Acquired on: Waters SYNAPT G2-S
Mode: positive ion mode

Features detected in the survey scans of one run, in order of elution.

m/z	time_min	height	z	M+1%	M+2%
418.8779	22.66	2.3e2	-	-	-
179.9183	22.72	6.0e2	-	-	-
227.8855	22.72	4.3e2	-	-	-
281.8593	22.72	4.2e2	-	-	-
207.9027	22.72	3.7e2	-	-	-
149.0234	22.72	3.5e2	-	-	-
411.7954	22.72	3.4e2	-	-	-
340.8439	22.72	3.0e2	-	-	-
422.8554	22.72	2.7e2	-	-	-
218.8666	22.78	7.1e2	-	-	-
251.8696	22.78	4.1e2	-	-	-
269.8708	22.78	3.8e2	-	-	-
292.8546	22.78	3.2e2	-	-	-
393.8207	22.78	3.1e2	-	-	-
412.7583	22.78	3.1e2	-	-	-
199.1801	22.78	2.9e2	-	-	-
386.8025	22.78	2.7e2	-	-	-
441.7843	22.78	2.5e2	-	-	-
198.8949	22.78	2.0e2	-	-	-
375.8492	22.86	5.1e2	-	-	-
469.7943	22.86	5.0e2	-	-	-
270.9047	22.86	4.6e2	-	-	-
213.8879	22.86	3.7e2	-	-	-
412.8000	22.86	3.6e2	-	-	-
469.7600	22.86	3.4e2	-	-	-
267.8704	22.86	3.3e2	-	-	-
343.8304	22.86	3.3e2	-	-	-
492.7784	22.86	2.8e2	-	-	-
487.7621	22.86	2.2e2	-	-	-
259.8849	22.86	2.0e2	-	-	-
421.8096	22.86	1.6e2	-	-	-
258.8859	22.91	8.3e2	-	-	-
267.8783	22.91	6.6e2	-	-	-
311.8341	22.91	4.6e2	-	-	-
206.9012	22.91	3.7e2	-	-	-
360.8905	22.91	2.8e2	-	-	-
302.8834	22.91	2.6e2	-	-	-
468.8000	22.91	2.4e2	-	-	-
371.8268	22.91	1.8e2	-	-	-
379.8237	23.00	1.0e3	-	-	-
